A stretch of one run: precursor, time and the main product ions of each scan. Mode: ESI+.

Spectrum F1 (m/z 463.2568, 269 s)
[137.0976,15]; [301.1664,18]; [321.1688,18]; [443.2629,22]
[445.2508,21]; [445.3091,15]; [447.2413,21]; [461.2612,32]
[461.3075,100]; [463.2616,42]

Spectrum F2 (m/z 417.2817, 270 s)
[97.0651,9]; [107.0866,8]; [125.0535,9]; [175.1166,9]
[227.1291,8]; [237.1530,8]; [401.2188,12]; [415.2293,9]
[415.2683,21]; [417.2815,100]

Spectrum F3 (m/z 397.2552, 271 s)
[85.0632,47]; [127.0755,88]; [127.1116,66]; [151.1113,49]
[205.1296,85]; [209.1166,44]; [377.2851,60]; [379.2399,49]
[395.2401,42]; [397.2545,100]

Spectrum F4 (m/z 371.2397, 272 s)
[97.0631,11]; [107.0908,10]; [159.1179,13]; [163.0388,12]
[237.1409,11]; [329.1616,11]; [369.2249,17]; [369.2574,11]
[369.2946,13]; [371.2402,100]

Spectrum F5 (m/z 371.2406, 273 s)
[107.0853,9]; [167.1056,12]; [183.1380,10]; [192.1347,16]
[297.2128,12]; [337.2298,11]; [353.2379,11]; [369.2220,13]
[369.2946,11]; [371.2411,100]

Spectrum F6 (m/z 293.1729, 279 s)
[95.0873,29]; [99.0816,32]; [111.0815,26]; [163.1099,30]
[183.0995,40]; [235.1273,25]; [259.1326,29]; [275.2046,39]
[276.1617,25]; [293.1762,100]

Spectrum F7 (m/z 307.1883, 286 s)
[108.0929,20]; [165.0911,21]; [209.1189,20]; [217.1169,24]
[273.1893,32]; [288.1999,29]; [291.1947,34]; [292.2504,25]
[305.1736,25]; [307.1912,100]

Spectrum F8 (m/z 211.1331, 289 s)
[85.0655,23]; [87.0454,25]; [95.0504,41]; [136.1238,26]
[152.9866,31]; [170.1278,24]; [175.1075,25]; [175.1496,45]
[196.0759,28]; [211.1328,100]

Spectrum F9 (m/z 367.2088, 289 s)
[127.0780,43]; [157.1056,44]; [159.1155,36]; [204.1949,28]
[281.1662,26]; [331.1952,30]; [349.2611,37]; [365.1916,40]
[365.2296,66]; [367.2085,100]

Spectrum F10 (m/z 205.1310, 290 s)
[117.0385,9]; [121.0599,11]; [123.0387,10]; [134.1065,10]
[136.0450,11]; [149.0267,10]; [152.0562,11]; [173.0993,12]
[184.0701,10]; [205.1299,100]

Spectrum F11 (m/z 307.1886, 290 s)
[137.0965,55]; [149.0971,58]; [155.1447,69]; [193.1218,94]
[231.1785,47]; [235.0607,49]; [278.1443,48]; [289.1838,80]
[291.1960,52]; [307.1863,100]

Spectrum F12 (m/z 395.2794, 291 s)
[163.1074,40]; [205.1325,40]; [207.1408,76]; [235.1827,43]
[273.1854,41]; [377.2681,62]; [377.3213,61]; [393.2160,79]
[393.2540,47]; [395.2758,100]

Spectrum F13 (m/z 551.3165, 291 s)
[109.0666,30]; [153.0580,24]; [307.1566,37]; [489.2868,22]
[514.2386,25]; [517.3147,26]; [532.2999,29]; [549.3019,85]
[549.3595,100]; [551.3171,75]

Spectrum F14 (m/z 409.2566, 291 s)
[105.0679,64]; [149.0943,44]; [155.1062,39]; [155.1458,42]
[201.1301,53]; [205.1216,70]; [267.1386,45]; [393.2587,45]
[407.2389,100]; [409.2579,63]

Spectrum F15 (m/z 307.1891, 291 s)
[99.0445,35]; [135.0844,47]; [155.1409,35]; [163.0850,33]
[195.1204,41]; [227.1849,39]; [229.1609,37]; [291.1956,57]
[305.1779,61]; [307.1877,100]

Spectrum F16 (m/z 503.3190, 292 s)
[125.0948,16]; [135.1177,15]; [155.1077,14]; [161.0958,16]
[201.1253,28]; [465.3024,16]; [468.2634,15]; [483.2543,18]
[501.2778,20]; [503.3144,100]

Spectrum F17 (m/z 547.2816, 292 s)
[125.0959,24]; [203.1383,20]; [227.1267,23]; [267.1576,25]
[279.1587,17]; [359.1688,19]; [369.2842,17]; [545.3058,23]
[545.3379,24]; [547.2875,100]

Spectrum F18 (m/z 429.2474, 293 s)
[141.0902,27]; [169.1196,26]; [203.1259,27]; [243.1226,31]
[271.1552,31]; [395.2421,61]; [395.2757,39]; [427.2358,39]
[427.3148,31]; [429.2416,100]

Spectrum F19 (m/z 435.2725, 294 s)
[149.0980,5]; [171.0970,6]; [227.1314,4]; [275.1586,5]
[331.1955,4]; [335.1790,5]; [415.2297,7]; [417.2646,5]
[433.2567,17]; [435.2710,100]

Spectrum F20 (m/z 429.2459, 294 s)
[137.0928,46]; [183.1489,33]; [213.1313,38]; [267.1256,36]
[377.2561,63]; [395.2482,33]; [395.2767,100]; [411.2327,47]
[413.2540,38]; [427.2538,42]

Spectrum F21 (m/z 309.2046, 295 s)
[125.0946,16]; [179.1038,16]; [191.1412,17]; [245.1548,17]
[275.1971,21]; [291.1596,16]; [291.1952,23]; [293.2108,23]
[307.1591,19]; [309.2027,100]

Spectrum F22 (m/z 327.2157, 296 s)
[99.0426,70]; [107.0879,74]; [149.0931,75]; [151.1089,72]
[209.1189,76]; [291.1894,83]; [292.1982,71]; [309.2072,90]
[309.2524,70]; [327.2137,100]

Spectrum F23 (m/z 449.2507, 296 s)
[125.0989,25]; [149.0935,27]; [205.1239,24]; [251.1274,25]
[255.1631,32]; [411.2274,30]; [429.2474,42]; [447.2274,43]
[447.2710,49]; [449.2513,100]

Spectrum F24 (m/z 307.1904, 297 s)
[95.0484,46]; [114.0903,35]; [125.0579,43]; [200.1555,31]
[220.0653,33]; [238.0784,31]; [289.1831,42]; [291.1966,38]
[305.1403,39]; [307.1919,100]

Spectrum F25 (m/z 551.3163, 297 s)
[107.0831,15]; [133.0862,18]; [222.1209,19]; [267.1544,30]
[333.1734,15]; [335.1835,33]; [345.2017,15]; [350.2093,16]
[549.3049,100]; [551.3151,52]

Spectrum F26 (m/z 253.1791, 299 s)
[97.0670,50]; [111.0813,65]; [151.0746,50]; [173.1340,64]
[178.0328,68]; [190.0789,64]; [234.1358,63]; [235.1686,62]
[241.1249,56]; [253.1770,100]

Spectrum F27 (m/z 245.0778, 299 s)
[99.0435,15]; [101.0598,15]; [111.1170,15]; [132.1019,14]
[167.0869,15]; [184.0754,19]; [203.1508,15]; [223.0923,17]
[227.1792,17]; [245.0799,100]

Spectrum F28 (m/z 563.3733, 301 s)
[227.1287,11]; [372.1577,5]; [373.1864,10]; [397.2203,5]
[401.2210,5]; [525.2686,5]; [543.2784,10]; [561.3071,8]
[561.3409,13]; [563.3746,100]

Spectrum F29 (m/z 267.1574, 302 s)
[93.0722,9]; [109.1008,9]; [119.0970,10]; [129.0736,9]
[141.0887,8]; [205.0829,11]; [226.0834,8]; [249.1526,14]
[251.2013,20]; [267.1558,100]

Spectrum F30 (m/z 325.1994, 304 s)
[99.0771,46]; [155.1053,53]; [167.1050,60]; [169.0883,49]
[205.1270,60]; [279.1964,46]; [291.1983,53]; [307.1885,100]
[309.2054,51]; [325.1977,51]

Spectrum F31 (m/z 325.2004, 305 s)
[163.1125,77]; [191.1456,61]; [201.1132,73]; [273.1848,77]
[279.1982,77]; [289.1783,94]; [291.1936,72]; [307.1890,79]
[309.2064,100]; [323.1878,67]

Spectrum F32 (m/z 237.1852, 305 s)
[109.1019,53]; [127.0737,27]; [133.1024,31]; [151.1157,48]
[155.1051,55]; [179.1744,29]; [204.1183,30]; [217.1464,28]
[226.1045,30]; [237.1871,100]

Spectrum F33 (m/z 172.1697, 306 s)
[110.1051,9]; [127.1118,11]; [130.0467,10]; [137.0602,9]
[137.0975,18]; [137.1370,11]; [148.9855,11]; [151.0699,8]
[155.1078,18]; [172.1712,100]

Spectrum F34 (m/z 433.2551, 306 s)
[99.0435,10]; [111.0416,11]; [153.0889,10]; [227.1265,20]
[228.1376,11]; [277.1417,11]; [297.1350,11]; [335.1834,11]
[417.2547,9]; [433.2553,100]

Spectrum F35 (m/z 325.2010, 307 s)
[97.1003,67]; [99.0815,88]; [127.1132,84]; [131.0870,70]
[139.0760,64]; [143.1060,100]; [191.1109,79]; [289.1778,77]
[291.1922,90]; [309.2074,100]

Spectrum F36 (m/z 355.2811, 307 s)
[85.0307,13]; [154.1297,13]; [167.0124,13]; [192.1236,13]
[283.1263,13]; [319.1835,14]; [335.2196,19]; [337.2332,28]
[353.1880,16]; [355.2805,100]

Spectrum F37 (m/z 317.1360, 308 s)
[81.0698,3]; [95.0853,4]; [179.1061,4]; [263.2407,3]
[267.0734,3]; [273.2203,6]; [279.2343,3]; [297.2025,4]
[301.2162,3]; [317.1368,100]

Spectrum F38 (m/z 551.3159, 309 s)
[195.0986,35]; [245.1412,31]; [267.1539,33]; [269.1493,21]
[309.1668,28]; [533.3000,24]; [548.3007,33]; [548.3354,22]
[549.3051,79]; [551.3159,100]

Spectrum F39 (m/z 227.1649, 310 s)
[109.0994,80]; [125.0980,85]; [127.1115,77]; [151.1063,73]
[185.1044,66]; [204.1181,87]; [209.1528,100]; [210.1570,61]
[214.0899,53]; [223.1278,61]

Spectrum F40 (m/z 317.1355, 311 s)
[142.0979,6]; [183.1379,7]; [233.1412,6]; [273.1077,6]
[279.2274,7]; [281.2476,7]; [297.2059,5]; [299.1882,6]
[301.1810,7]; [317.1352,100]

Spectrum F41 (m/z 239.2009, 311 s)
[95.0872,35]; [119.0840,62]; [121.0970,38]; [125.0955,57]
[178.1216,35]; [181.0936,31]; [203.1809,75]; [211.2041,54]
[221.1895,46]; [239.1972,100]

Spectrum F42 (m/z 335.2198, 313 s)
[155.1099,22]; [163.1185,19]; [216.1222,19]; [245.1942,28]
[313.6977,20]; [317.2180,22]; [319.2331,31]; [333.2045,41]
[333.2505,27]; [335.2167,100]

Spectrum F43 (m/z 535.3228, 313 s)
[107.0919,20]; [184.0740,19]; [265.1398,18]; [295.1671,16]
[319.1840,17]; [374.2902,16]; [517.3161,25]; [519.2926,19]
[533.3062,50]; [535.3234,100]

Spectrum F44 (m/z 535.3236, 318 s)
[87.0423,19]; [104.1082,19]; [151.1120,17]; [193.1223,35]
[244.1659,21]; [277.1487,19]; [315.1904,18]; [515.2947,18]
[533.3088,81]; [535.3232,100]

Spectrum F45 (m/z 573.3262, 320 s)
[107.0805,36]; [227.1281,100]; [243.1276,39]; [245.1372,79]
[385.2171,42]; [413.2115,37]; [535.3551,42]; [555.3184,74]
[570.3227,50]; [571.3414,57]

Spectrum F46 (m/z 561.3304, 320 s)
[99.0475,18]; [227.1276,24]; [373.2218,19]; [385.2263,33]
[401.2120,27]; [541.2386,18]; [543.3271,25]; [545.3228,22]
[559.3226,36]; [561.3351,100]

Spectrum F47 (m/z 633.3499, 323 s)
[171.1006,29]; [227.1268,49]; [245.1368,36]; [285.1985,44]
[329.1681,29]; [337.2308,48]; [427.2299,33]; [445.2399,43]
[631.3263,40]; [633.3593,100]

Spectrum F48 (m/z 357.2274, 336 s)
[129.0985,20]; [157.0846,25]; [213.1167,28]; [279.2353,25]
[299.2247,21]; [323.2549,32]; [340.2817,20]; [341.2638,26]
[355.2821,44]; [357.2280,100]

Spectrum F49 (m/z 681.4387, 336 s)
[177.0880,11]; [184.0762,8]; [228.1327,9]; [307.2037,10]
[385.2248,10]; [455.3616,8]; [665.3680,9]; [679.3477,18]
[679.4595,93]; [681.4397,100]

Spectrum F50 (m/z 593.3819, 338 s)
[125.0943,13]; [137.0604,18]; [293.1690,23]; [337.2752,20]
[377.2032,14]; [387.2409,17]; [413.2605,14]; [591.3149,24]
[591.3669,15]; [593.3864,100]

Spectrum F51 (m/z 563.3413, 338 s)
[107.0847,51]; [123.0836,50]; [133.1024,73]; [177.1084,67]
[227.9346,54]; [249.1439,53]; [297.1803,51]; [359.2170,54]
[505.3352,84]; [561.3406,100]

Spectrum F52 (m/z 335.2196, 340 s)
[107.0681,23]; [133.1022,23]; [152.1051,20]; [156.1079,19]
[181.0375,18]; [207.0741,18]; [251.1612,24]; [299.1936,28]
[333.2013,32]; [335.2197,100]

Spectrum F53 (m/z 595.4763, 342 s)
[133.1045,12]; [145.1225,100]; [147.1215,14]; [163.1116,11]
[165.1262,13]; [205.1177,12]; [207.1347,14]; [227.1287,27]
[337.2755,13]; [593.3423,14]

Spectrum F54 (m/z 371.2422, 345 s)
[95.0814,20]; [97.0981,21]; [99.0780,21]; [182.1277,21]
[187.0379,17]; [295.2896,16]; [335.2554,20]; [351.2901,16]
[352.2935,23]; [371.2392,100]

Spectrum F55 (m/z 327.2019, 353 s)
[91.0553,100]; [95.0833,63]; [97.0650,49]; [111.0792,45]
[135.1182,62]; [188.1167,45]; [211.1649,46]; [226.1760,49]
[273.1853,48]; [291.1916,55]

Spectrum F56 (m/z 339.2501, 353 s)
[151.1113,12]; [156.1427,12]; [235.1642,15]; [303.2432,15]
[305.2473,14]; [321.2448,25]; [323.1692,21]; [323.2601,21]
[337.2371,12]; [339.2491,100]

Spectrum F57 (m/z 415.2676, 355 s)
[109.1018,7]; [125.0935,5]; [130.0828,5]; [179.1460,4]
[225.1635,5]; [225.1874,5]; [380.2695,4]; [381.3200,4]
[399.2793,4]; [415.2672,100]

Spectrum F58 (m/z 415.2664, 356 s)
[104.0747,6]; [137.1322,6]; [149.1334,6]; [185.0849,5]
[353.2768,5]; [357.2562,6]; [395.2939,5]; [396.3085,6]
[413.3151,7]; [415.2664,100]

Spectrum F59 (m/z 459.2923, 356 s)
[114.0935,5]; [147.1131,6]; [157.0981,5]; [263.2372,5]
[439.3121,4]; [443.2908,5]; [443.3525,10]; [457.1575,6]
[457.3258,7]; [459.2923,100]

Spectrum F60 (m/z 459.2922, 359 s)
[121.1036,17]; [147.1155,20]; [187.1070,20]; [283.1736,22]
[285.1819,18]; [299.1557,20]; [421.3423,18]; [441.3011,20]
[443.3449,25]; [459.2938,100]

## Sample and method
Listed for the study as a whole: Homo sapiens, environmental samples
Instrument: maXis
Preparation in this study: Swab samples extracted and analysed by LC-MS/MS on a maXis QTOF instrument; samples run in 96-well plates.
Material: house wall surface
Title: Amazon skin and environmental samples
